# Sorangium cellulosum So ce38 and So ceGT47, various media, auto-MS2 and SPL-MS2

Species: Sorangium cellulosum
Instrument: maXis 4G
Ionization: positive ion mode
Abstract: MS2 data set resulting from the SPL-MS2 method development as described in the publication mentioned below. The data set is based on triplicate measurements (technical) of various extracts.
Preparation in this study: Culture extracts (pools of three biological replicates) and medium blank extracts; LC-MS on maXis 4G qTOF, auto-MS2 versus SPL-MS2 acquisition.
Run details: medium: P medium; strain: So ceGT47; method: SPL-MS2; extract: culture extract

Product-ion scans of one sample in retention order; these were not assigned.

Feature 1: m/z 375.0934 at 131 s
strong (>30%): 223.1537 228.1125 231.1238 251.1503 273.1344 281.9086 284.1030 301.1274
medium (5-30%): 166.0603 183.1497 211.1445 229.1182 230.1501 232.1258 235.1173 252.1517 256.1079 266.1587 274.1368 277.1508 282.1591 285.1062 330.1898 339.2142 349.1996 353.1555 366.1733 369.1945

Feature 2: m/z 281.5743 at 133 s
strong (>30%): 231.1233 256.1074 277.1511
medium (5-30%): 155.1662 223.1542 228.1126 229.1179 230.1463 269.1586

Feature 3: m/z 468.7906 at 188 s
strong (>30%): 217.1362 346.1795 415.2264 415.7286
medium (5-30%): 172.1154 218.1409 233.1264 245.1295 251.1236 261.1257 278.1475 303.1451 320.1673 346.6822 366.8956 376.1889 384.3711 387.2296 400.1972 414.2101 416.2255 417.2235 431.2358 438.7191 448.2313 457.2159 458.5180 467.2613

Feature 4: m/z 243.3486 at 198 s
strong (>30%): 160.1109 170.0988 187.1237 215.1223

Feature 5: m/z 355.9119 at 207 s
strong (>30%): 239.1128 251.1500 290.1611 296.1347 308.1706 314.1461
medium (5-30%): 166.0964 178.1333 199.1801 211.1181 216.8284 223.1553 233.1396 234.1232 235.1563 240.1136 245.1386 263.1495 273.1354 277.1705 280.1758 297.1369 309.1741 315.1493 352.2001

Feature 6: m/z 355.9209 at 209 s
strong (>30%): 239.1135 290.1600 296.1349 308.1716 314.1450
medium (5-30%): 166.0965 171.1131 193.1098 199.1812 211.1189 211.1448 221.1029 223.1533 234.1245 235.1557 240.1190 245.1379 251.1489 273.1377 280.1763 291.1650 297.1350 309.1730 336.1671 347.1925 350.7091 352.1990

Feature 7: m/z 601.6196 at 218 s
strong (>30%): 233.1647 499.2591 499.7623 599.3290
medium (5-30%): 229.0962 234.1662 261.1603 314.1716 314.2061 357.1989 374.2092 375.2035 390.7516 397.1928 427.7116 439.2450 443.2560 448.7328 474.2075 489.2485 500.2532 500.7563 502.2747 511.2658 560.2691 571.2690 590.3187 592.8034

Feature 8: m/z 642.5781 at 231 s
strong (>30%): 279.1332 366.1656
medium (5-30%): 185.0923 185.1538 211.1443 212.1031 244.1281 249.1595 277.1540 278.1552 280.1371 303.1561 309.1578 314.1711 316.1857 325.1867 327.2038 330.2045 348.1546 350.6890 364.1874 367.1678 368.1699 406.2236 522.8553 527.2791 553.3005 640.3662

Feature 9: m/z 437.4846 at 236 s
strong (>30%): 187.1452 215.1394 310.1862 326.7044 327.2110 385.2193 397.8954 398.2281 409.9711 410.2207 410.4718
medium (5-30%): 197.1038 197.1292 214.1288 336.7345 366.2155 367.2042 394.1982 395.2763 411.2375 428.2611

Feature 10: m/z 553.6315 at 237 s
strong (>30%): 230.1134
medium (5-30%): 211.1444 212.1029 213.0869 229.1548 231.1172 244.1292 325.1888 440.2485
weak (<5%): 183.1475 213.1266 225.1239 230.1551 245.1254 258.1433 261.1533 263.1401 267.1341 297.1930 308.1639 326.1650 327.1687 329.1807 343.1961 442.3026

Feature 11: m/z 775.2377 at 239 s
strong (>30%): 326.7056 652.4044 653.4061
medium (5-30%): 278.1358 327.2062 327.7087 440.2501 489.2682 609.7927 610.2940 615.3016 615.8051 652.9000 654.4073 728.3549
weak (<5%): 177.0868 244.1292 274.1398 318.1919 341.2156 490.2746 499.2580 522.7527 571.2654 636.3143 671.3736 678.3442 728.8588

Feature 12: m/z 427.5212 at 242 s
strong (>30%): 215.1390
medium (5-30%): 185.1651 216.1424 229.1549
weak (<5%): 169.1350 197.1294 211.1424 213.1608 245.1240 328.2231

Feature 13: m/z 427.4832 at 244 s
strong (>30%): 215.1394 413.7325
medium (5-30%): 185.1665 197.1288 213.1587 216.1421 328.2233 331.7049 414.2333
weak (<5%): 186.1676 211.1436 245.1286 340.2065 350.2227 363.1906 372.2270 386.7289 406.2019 406.7356 410.8985 414.7334

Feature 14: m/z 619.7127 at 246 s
strong (>30%): 393.1773
medium (5-30%): 212.1030 279.0973 296.1241 376.1497 394.1792
weak (<5%): 184.1078 199.1804 213.0870 213.1054 227.1752 230.1134 262.0708 297.1257 330.1445 377.1524 395.1820 506.2600

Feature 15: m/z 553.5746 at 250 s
strong (>30%): 212.1033 229.1549 325.1870 440.2496
medium (5-30%): 183.1495 184.1077 211.1443 230.1577 267.1339 307.1766 308.1606 309.1447 326.1709 343.1969 422.2396 423.2224 441.2527 536.3065
weak (<5%): 195.0765 213.1059 230.1130 239.1386 264.1336 292.1288 327.1728 344.2004 377.2177 405.2135

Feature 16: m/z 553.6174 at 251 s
strong (>30%): 212.1032 229.1548 325.1869 440.2502
medium (5-30%): 183.1495 211.1442 230.1578 267.1330 308.1597 309.1451 326.1712 343.1971 422.2386 423.2231 441.2520 536.3066
weak (<5%): 184.1080 195.0769 213.1057 239.1388 264.1337 292.1290 307.1761 310.1494 327.1704 344.1989 377.2169 537.3093

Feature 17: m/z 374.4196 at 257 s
strong (>30%): 197.1280 225.1230 243.1337 245.1861
medium (5-30%): 152.1095 198.1118 198.1308 199.1810 217.1351 244.1389 245.1312 246.1886 311.1948 312.1986 356.2184 357.2011

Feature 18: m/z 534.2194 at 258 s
strong (>30%): 199.1814 213.1232 308.1707 409.2174
medium (5-30%): 185.0565 211.1187 211.1440 214.1267 221.1033 227.1729 239.1130 244.0936 245.0765 245.1289 251.1484 262.1013 284.1984 290.1604 294.1831 326.2086 381.2220 421.2548 422.2552 466.2379 504.2878 522.3049 524.2438 532.3225

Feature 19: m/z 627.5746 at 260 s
strong (>30%): 267.1487 295.1435 333.1758
medium (5-30%): 177.0873 217.1190 228.1344 234.1078 268.1519 276.1341 296.1463 304.1656 310.2140 347.2068 375.2028 394.2111 413.2382 423.2003 451.2326 480.2431 494.2740 522.2695
weak (<5%): 216.0985 219.1494 293.1646 321.1585 420.2262 452.2346 495.2763

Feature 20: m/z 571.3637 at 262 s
strong (>30%): 242.1499 243.1330 254.1494 272.1601 356.2161 369.1892
medium (5-30%): 155.0822 171.1130 183.1508 187.1082 201.1232 226.1158 244.1329 255.1516 263.1403 265.1269 293.1234 313.1895 342.2026 357.2188 367.2327 385.2499 412.1994 417.2122 429.2222 457.2163 475.2299 569.3335

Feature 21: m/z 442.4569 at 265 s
strong (>30%): 229.1548 230.1584 233.1644 326.2066 327.2101 329.1484
medium (5-30%): 173.1294 181.1019 182.0826 183.1499 184.1530 211.1434 212.1472 231.1594 234.1672 240.1362 261.1591 280.2021 302.1450 328.2120 330.1508 339.2380 368.2278 412.2166 440.2912

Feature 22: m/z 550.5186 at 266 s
strong (>30%): 457.7685 458.2696
medium (5-30%): 155.0818 169.1348 226.1555 229.1548 230.1499 269.1600 270.1477 287.1731 311.1733 315.1657 356.2124 382.2399 386.2398 391.2500 391.7496 400.2522 405.2457 405.7449 448.7651 449.2605 458.7700 459.2728 499.3215 503.3161 540.3116 541.3168

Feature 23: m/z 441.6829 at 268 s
strong (>30%): 229.1545 326.2070
medium (5-30%): 183.1497 211.1435 230.1573 327.2097
weak (<5%): 184.1527 195.1123 212.1458 227.1718 231.1598 328.2122 439.2888

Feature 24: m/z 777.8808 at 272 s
strong (>30%): 430.2283
medium (5-30%): 226.1547 235.1073 254.1500 311.1712 412.2175 431.2311 432.2336 488.2513 543.3120 573.3377 601.3328 602.3349 611.3058 668.3590
weak (<5%): 236.1113 268.1642 283.1765 312.1749 348.1917 367.2327 500.2683 502.2659 544.3153 610.8033 658.3525 669.3622 759.4026

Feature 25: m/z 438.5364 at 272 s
strong (>30%): 211.1451 229.1547 326.2068
medium (5-30%): 183.1496 230.1575 249.1225 327.2100 430.2267
weak (<5%): 181.1322 184.1505 195.1119 197.1281 212.1485 227.1146 250.1230 268.1646 277.1183 324.2263 325.2248 328.2126 369.2506 396.2572 417.1466 431.2277

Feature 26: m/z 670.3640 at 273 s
strong (>30%): 212.1031 229.1547 440.2495
medium (5-30%): 184.1091 213.1049 230.1585 264.1336 309.1465 326.1706 343.1964 395.1916 422.2359 423.2245 424.2316 441.2527 445.2270 533.7852 547.7785 548.2792 556.7869 557.2823
weak (<5%): 229.1176 245.1286 277.0850 412.2133 420.7339 439.2295 656.3363

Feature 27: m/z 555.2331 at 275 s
strong (>30%): 229.1548 326.2068
medium (5-30%): 183.1497 200.1389 217.1351 228.1347 230.1579 245.1289 284.1338 327.2101 358.2108 482.2458 482.7500
weak (<5%): 211.1440 213.1231 239.1131 249.0995 310.2157 319.1606 325.1869 328.2152 336.1662 344.1817 385.1830 464.2273 483.2427 529.2956 553.3379

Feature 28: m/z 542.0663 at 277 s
strong (>30%): 228.1339 251.1208 283.1761 396.2597 513.3386
medium (5-30%): 183.1129 186.1234 200.1389 203.1182 211.1076 229.1366 231.1704 270.1078 279.1159 284.1793 343.1599 346.1804 368.2661 378.2505 393.2158 397.2623 398.2031 416.2869 417.2248 440.1766 511.2865 514.3402 524.3428

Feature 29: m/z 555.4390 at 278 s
strong (>30%): 229.1546 326.2069 327.2100
medium (5-30%): 200.1392 228.1339 230.1579
weak (<5%): 183.1495 195.1122 211.1434 213.1228 245.1288 262.1204 319.1636 324.2294 325.1844 328.2120 482.2434 508.2202 529.2966

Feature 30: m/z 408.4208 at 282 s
strong (>30%): 166.0864 243.1337 279.1706 377.7095
medium (5-30%): 197.1281 198.1114 225.1229 232.0968 233.1647 244.1363 280.1724 345.1791 346.1804 378.2120 378.7159 390.2019 391.1881
weak (<5%): 215.1387

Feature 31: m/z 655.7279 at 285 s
strong (>30%): 201.1060 229.1009 276.1707 348.1582 407.2105
medium (5-30%): 251.1057 288.1383 299.1344 330.1474 349.1605 384.2229 408.2122 412.2165 435.1886 439.2914 440.2939 472.7351 473.2369 481.7411 482.2408 515.2612 521.2616 521.7627 530.2676 538.2613 556.2698 557.7873 611.0013

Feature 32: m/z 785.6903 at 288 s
strong (>30%): 329.1808 429.2246 570.3223
medium (5-30%): 254.1479 269.1250 271.1393 301.1285 330.1827 340.2016 358.1503 368.1915 439.2242 439.2903 457.2161 458.2187 515.2578 526.2798 554.2731 571.3254 710.3608 711.3636 783.4098
weak (<5%): 299.1601 430.2273 439.2030 510.2744 782.4792 783.4723

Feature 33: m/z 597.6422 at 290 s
strong (>30%): 211.1441 300.1916 371.2281
medium (5-30%): 153.9292 183.1482 185.1263 199.1794 200.1849 203.1396 212.1473 213.1221 215.1395 227.1750 228.1332 244.1296 246.1304 254.1834 279.1326 282.1813 298.2128 301.1918 324.2266 345.1886 372.2301 395.2644 457.2376 459.2932 482.2350

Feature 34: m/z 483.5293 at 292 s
strong (>30%): 215.1389
medium (5-30%): 183.1497 211.1441 212.1453 213.1458 216.1420 230.1140 266.1162 294.1796 295.1810 308.1941 312.1914 313.1511 316.6895 365.2213 391.2332 392.2389 409.2420 422.2401 426.2719 440.2492

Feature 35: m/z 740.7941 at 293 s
strong (>30%): 249.1594 602.3024 602.8030
medium (5-30%): 199.1075 200.1090 244.1269 245.1128 267.1346 277.1550 283.1404 314.1703 327.2090 370.1983 383.6910 409.2198 420.7071 475.7659 503.2516 503.7534 520.2676 554.2702 593.2975 593.8017 594.2990 603.3050 603.8047 616.3301 683.3436

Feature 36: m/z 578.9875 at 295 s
strong (>30%): 203.1210 231.1161 233.0948 318.1139 360.1582 417.1777 430.2522 430.7517 434.2351 483.2870 487.7637 533.3019 544.3089
medium (5-30%): 158.1011 201.1226 215.1384 229.1183 243.0786 270.1791 288.1350 300.1024 327.1993 371.1746 451.4510 483.7874 488.2620 509.2643 521.2892

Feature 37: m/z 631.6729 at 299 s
strong (>30%): 235.1075 457.7682 458.2701
medium (5-30%): 207.1124 236.1100 254.1494 348.1909 391.2495 400.2533 405.2475 458.7713 503.3154 514.3094 514.8099 515.3105 528.3513 538.3353 540.3124 556.3426
weak (<5%): 226.1550 287.1707 311.1707 391.7519 448.7628 488.2467 541.3156 557.3417 604.3627

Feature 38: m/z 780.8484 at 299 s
strong (>30%): 235.1072 237.1231 265.1176 269.1130 276.1689 457.7673 458.2706 598.2541 646.3124 646.8112
medium (5-30%): 288.1375 312.1391 370.1592 384.2188 407.2092 458.7702 514.3102 538.2590 556.2679 557.7861 637.3074 647.3113 705.3392 718.8392 719.3341 727.8419 771.3574 771.8622

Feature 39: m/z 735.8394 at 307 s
strong (>30%): 242.1498 262.1183 333.1555 361.2232 418.2457 446.2389 531.3258 551.2814 559.3229 666.3210 666.8218 667.3208 685.3478
medium (5-30%): 272.1604 318.1812 329.1812 347.2061 375.2012 401.2189 447.2390 529.2729 532.3320 560.3241 602.3013 627.3476 660.3680 685.0172 717.3893

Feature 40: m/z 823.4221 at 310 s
strong (>30%): 229.1538 231.1157 666.3201 666.8214 667.3233
medium (5-30%): 301.1496 344.1972 497.2716 533.2380 540.7953 541.3038 560.2764 608.3403 610.3151 618.8105 667.8234 685.0089 685.3517 688.3286 701.1259 701.8987 702.3782 702.3999 707.8629 708.3669 710.3613 729.3591 823.4184

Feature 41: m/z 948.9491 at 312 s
strong (>30%): 329.1813 592.2855 620.2803
medium (5-30%): 254.1499 301.1282 330.1841 429.2235 434.2019 457.2174 461.2152 474.7304 493.2167 515.2597 518.2380 521.2123 575.2575 593.2885 602.2699 621.2825 622.2845 701.8758 717.3336 774.3545 845.4318 873.4229 874.4279
weak (<5%): 406.2064 603.2784

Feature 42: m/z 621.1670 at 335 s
strong (>30%): 502.2285 514.7914 515.2924
medium (5-30%): 185.1643 197.1652 213.1597 228.1330 228.1689 235.1066 263.1010 302.1494 325.2233 331.2333 348.1541 396.2595 403.1952 431.1891 456.2690 470.2488 470.2674 470.7695 471.2812 474.2295 474.2520 515.7927 516.2888 527.3541 598.3875

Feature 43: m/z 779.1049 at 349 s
strong (>30%): 327.0989 507.2605 552.2579
medium (5-30%): 227.1758 283.1071 325.1024 326.0930 326.2047 328.1032 329.1002 345.1096 450.1900 456.2223 463.1971 464.2017 505.2638 506.2538 508.2652 509.2049 509.2617 510.2692 511.2603 524.2653 525.2717 526.2720 553.2631 554.2680 570.2695

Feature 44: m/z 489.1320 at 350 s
strong (>30%): 227.1756 263.1385 302.1488
medium (5-30%): 170.0609 199.1811 211.1461 228.1791 233.1639 256.1441 261.1579 264.1418 294.1223 303.1523 376.2222 452.7894

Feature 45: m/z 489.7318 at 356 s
strong (>30%): 217.1367 245.1305 245.1848
medium (5-30%): 172.1145 183.1490 199.1803 211.1432 218.1381 219.1333 227.1744 229.1537 246.1357 246.1870 247.1336 261.1566 279.1701 280.1744 342.2375 376.2202 377.2270
weak (<5%): 185.1641 186.1667 200.1826 213.1218 247.1889 310.1808 312.1521 358.2125

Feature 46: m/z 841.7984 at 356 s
strong (>30%): 442.2644
medium (5-30%): 226.1539 254.1493 311.1693 372.2010 400.1960 443.2671 469.2525 497.2518 554.2698 625.3457 653.3354 654.3431 710.3593
weak (<5%): 288.1881 329.1834 341.1588 353.2144 373.2046 401.2010 424.2570 444.2690 526.2742 626.3442 628.3452 655.3397 694.3802 749.3515

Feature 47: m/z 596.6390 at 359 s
strong (>30%): 203.1207 219.1339 231.1159 235.1082 366.2005 378.1834
medium (5-30%): 158.0988 199.1802 204.1262 207.1122 220.1366 232.1185 236.1090 247.1445 253.1156 326.2102 334.1745 337.1493 348.1901 367.2023 379.1841 380.1878 410.1969 447.2033 448.2054 465.2162 520.2953 573.3350

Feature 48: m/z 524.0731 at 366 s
strong (>30%): 263.1387
medium (5-30%): 169.1315 197.1277 199.1788 215.1405 229.1555 233.1630 263.1731 264.1415 267.1473 290.1290 295.1429 376.2203 439.2672 498.2968

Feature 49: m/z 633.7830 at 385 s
strong (>30%): 242.1496 327.2379 355.2332
medium (5-30%): 171.1128 199.1805 227.1754 243.1520 279.1699 284.1951 310.2119 328.2406 356.2364 440.3216 441.3265 468.3162 469.3188
weak (<5%): 185.1272 197.1282 214.1541 228.1777 253.1914 280.1731 298.2111 337.2231 392.2546 397.2810 423.2958

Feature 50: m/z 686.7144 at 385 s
strong (>30%): 242.1496 327.2383 329.1814 355.2343 414.2690 442.2637 527.3538 555.3492
medium (5-30%): 201.1230 215.1378 245.1853 258.1435 296.1936 301.1861 310.2115 311.1703 312.1756 330.1836 371.2241 397.2426 415.2744 424.2532 440.3234 443.2661 486.3303 528.3557 537.3378 538.3425

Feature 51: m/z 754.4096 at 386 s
strong (>30%): 199.1797 227.1744 284.1962 306.1444 363.1642 403.2705 510.2321 528.2427 736.3969 754.4113
medium (5-30%): 205.0965 262.1183 267.1337 324.1555 335.1699 345.1534 375.2015 431.2630 453.2120 458.2386 471.2223 476.2482 511.2363 561.3388 571.3207 589.3319 641.3297 737.4036
